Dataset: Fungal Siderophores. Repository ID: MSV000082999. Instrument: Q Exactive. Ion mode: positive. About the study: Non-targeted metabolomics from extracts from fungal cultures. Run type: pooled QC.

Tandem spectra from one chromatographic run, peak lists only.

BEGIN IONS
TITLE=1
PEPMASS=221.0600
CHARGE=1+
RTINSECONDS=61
221.059 999
186.090 360
185.082 127
90.977 86
108.068 30
END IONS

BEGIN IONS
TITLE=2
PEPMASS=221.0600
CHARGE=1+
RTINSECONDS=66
221.059 999
186.090 345
185.082 113
90.977 33
108.068 29
169.063 12
107.060 7
END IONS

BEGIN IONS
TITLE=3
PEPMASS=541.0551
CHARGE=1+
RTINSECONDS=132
156.011 999
271.031 738
108.044 197
116.027 39
92.049 33
END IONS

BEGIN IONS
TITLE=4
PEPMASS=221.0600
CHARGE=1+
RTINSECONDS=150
221.059 999
186.090 360
185.082 125
108.068 33
169.063 11
107.060 11
END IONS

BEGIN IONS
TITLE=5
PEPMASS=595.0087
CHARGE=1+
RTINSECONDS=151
308.999 999
307.002 139
310.995 115
310.003 49
308.005 36
END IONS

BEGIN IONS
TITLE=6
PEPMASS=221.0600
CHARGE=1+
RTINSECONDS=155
221.059 999
186.090 360
185.082 122
108.068 29
90.977 24
107.060 9
169.064 9
END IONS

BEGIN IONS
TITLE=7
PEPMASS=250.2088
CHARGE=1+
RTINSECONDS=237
116.115 999
115.112 730
174.158 422
117.090 317
118.094 303
219.174 271
173.155 235
144.851 196
231.740 196
114.845 189
END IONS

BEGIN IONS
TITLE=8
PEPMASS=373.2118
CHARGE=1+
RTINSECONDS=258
268.096 999
286.107 391
300.122 175
END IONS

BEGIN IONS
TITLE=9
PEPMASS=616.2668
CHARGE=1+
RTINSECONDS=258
268.096 999
286.107 361
300.122 355
END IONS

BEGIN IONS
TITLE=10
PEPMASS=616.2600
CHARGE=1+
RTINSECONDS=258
268.096 999
286.107 377
300.122 358
END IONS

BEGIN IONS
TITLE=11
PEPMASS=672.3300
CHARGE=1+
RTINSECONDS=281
268.096 999
314.138 389
286.107 364
END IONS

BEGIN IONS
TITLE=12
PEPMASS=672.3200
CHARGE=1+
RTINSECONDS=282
268.096 999
314.138 526
286.107 397
END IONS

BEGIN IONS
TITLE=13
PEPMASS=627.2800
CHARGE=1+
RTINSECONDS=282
268.096 999
286.107 431
314.138 145
184.112 22
212.107 22
END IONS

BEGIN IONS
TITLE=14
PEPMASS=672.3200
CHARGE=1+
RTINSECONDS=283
268.096 999
314.138 446
286.107 358
END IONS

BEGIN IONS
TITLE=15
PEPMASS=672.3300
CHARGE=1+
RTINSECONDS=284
268.096 999
314.138 424
286.107 338
END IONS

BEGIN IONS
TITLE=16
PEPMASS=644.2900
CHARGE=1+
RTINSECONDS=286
268.096 999
286.107 354
314.138 288
END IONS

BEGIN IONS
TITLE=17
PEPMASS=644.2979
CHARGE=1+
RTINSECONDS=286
268.096 999
286.107 350
314.138 309
END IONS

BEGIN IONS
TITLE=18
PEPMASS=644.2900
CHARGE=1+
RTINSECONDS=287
268.096 999
286.107 362
314.138 313
END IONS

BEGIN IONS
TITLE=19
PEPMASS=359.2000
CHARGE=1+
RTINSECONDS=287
268.096 999
286.107 399
314.138 113
END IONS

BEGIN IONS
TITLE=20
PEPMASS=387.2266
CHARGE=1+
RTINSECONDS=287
268.096 999
286.107 367
314.138 141
END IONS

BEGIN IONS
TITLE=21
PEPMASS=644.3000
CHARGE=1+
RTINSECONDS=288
268.096 999
286.107 322
314.138 289
END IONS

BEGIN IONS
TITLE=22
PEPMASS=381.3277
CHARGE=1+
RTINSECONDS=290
381.329 999
145.043 132
129.048 124
363.318 74
365.299 32
131.027 12
147.022 12
347.288 9
113.016 6
328.363 6
95.881 6
149.820 5
269.168 5
END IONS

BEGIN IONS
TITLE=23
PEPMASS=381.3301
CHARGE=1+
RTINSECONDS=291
381.329 999
145.043 170
129.048 118
363.318 68
365.297 43
347.286 27
131.027 20
147.022 9
113.017 6
142.179 5
END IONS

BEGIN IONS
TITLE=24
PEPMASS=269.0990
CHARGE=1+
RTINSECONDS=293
269.100 999
213.110 104
185.115 38
251.201 17
87.066 10
159.019 10
95.085 8
END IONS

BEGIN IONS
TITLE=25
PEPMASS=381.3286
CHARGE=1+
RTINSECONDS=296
381.329 999
145.043 145
129.048 109
363.318 60
365.298 35
347.286 23
131.027 16
113.016 11
END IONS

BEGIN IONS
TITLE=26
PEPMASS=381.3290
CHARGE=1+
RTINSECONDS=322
381.329 999
145.043 155
129.048 111
363.319 64
365.298 38
347.287 24
131.027 21
147.022 11
113.016 10
345.273 6
95.016 6
END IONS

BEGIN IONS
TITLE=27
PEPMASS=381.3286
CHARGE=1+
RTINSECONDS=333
381.329 999
145.043 161
129.048 119
363.319 62
365.297 32
347.287 26
131.027 23
113.016 13
147.022 11
345.271 6
95.016 5
END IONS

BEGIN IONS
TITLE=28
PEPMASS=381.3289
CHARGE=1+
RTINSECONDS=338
381.329 999
145.043 152
129.048 117
363.319 67
365.298 32
347.288 22
131.027 19
113.016 11
147.022 9
95.016 7
345.271 7
END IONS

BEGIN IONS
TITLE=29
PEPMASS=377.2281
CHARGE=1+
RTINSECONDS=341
156.138 999
336.120 135
100.076 126
END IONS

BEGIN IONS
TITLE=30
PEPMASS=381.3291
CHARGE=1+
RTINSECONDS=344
381.329 999
145.043 156
129.048 128
363.319 82
365.297 38
347.288 21
131.027 17
147.022 5
END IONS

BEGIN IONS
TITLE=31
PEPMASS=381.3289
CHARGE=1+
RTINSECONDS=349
381.329 999
145.043 136
129.048 101
363.320 59
365.296 44
347.288 13
131.027 13
113.017 9
95.016 8
147.022 6
222.129 5
END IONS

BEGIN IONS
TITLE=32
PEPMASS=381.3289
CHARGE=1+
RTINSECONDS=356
381.329 999
145.043 160
129.048 110
363.318 68
365.299 28
347.288 26
131.027 13
147.021 7
193.955 7
163.134 7
95.085 6
113.873 6
END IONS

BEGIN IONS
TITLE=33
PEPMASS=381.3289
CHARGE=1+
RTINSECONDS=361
381.329 999
145.043 155
129.048 121
363.319 54
365.298 32
131.027 14
347.288 13
113.016 11
99.013 9
296.879 9
124.079 6
273.732 6
147.022 6
END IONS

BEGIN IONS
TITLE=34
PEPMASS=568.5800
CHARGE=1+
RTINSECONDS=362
282.279 999
281.294 344
537.535 262
299.305 242
END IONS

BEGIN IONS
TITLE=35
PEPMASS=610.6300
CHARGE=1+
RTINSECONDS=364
282.279 999
281.295 393
537.535 347
299.305 333
310.309 111
283.261 96
565.569 25
309.326 24
311.296 20
END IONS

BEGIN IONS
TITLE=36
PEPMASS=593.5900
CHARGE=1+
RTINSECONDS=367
310.310 999
309.326 297
327.336 202
593.596 101
END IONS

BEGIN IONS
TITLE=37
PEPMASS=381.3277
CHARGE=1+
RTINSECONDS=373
381.329 999
145.043 140
129.048 132
363.319 88
347.288 29
365.299 27
131.027 14
238.771 7
295.813 7
313.321 7
END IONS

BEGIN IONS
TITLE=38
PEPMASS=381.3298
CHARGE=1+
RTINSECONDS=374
381.329 999
145.043 127
129.048 122
363.318 71
365.299 45
347.287 35
131.027 13
90.977 7
95.016 7
113.016 6
98.007 5
END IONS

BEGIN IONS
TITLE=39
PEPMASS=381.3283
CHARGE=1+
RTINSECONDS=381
381.329 999
145.043 157
129.048 129
363.318 62
365.298 29
347.289 27
131.027 25
90.976 10
147.022 9
113.016 8
107.967 7
129.912 5
END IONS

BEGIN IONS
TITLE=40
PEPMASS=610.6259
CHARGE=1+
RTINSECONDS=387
282.278 999
310.309 863
565.565 525
281.294 381
309.326 329
299.304 239
327.337 221
283.263 187
255.231 28
565.646 26
END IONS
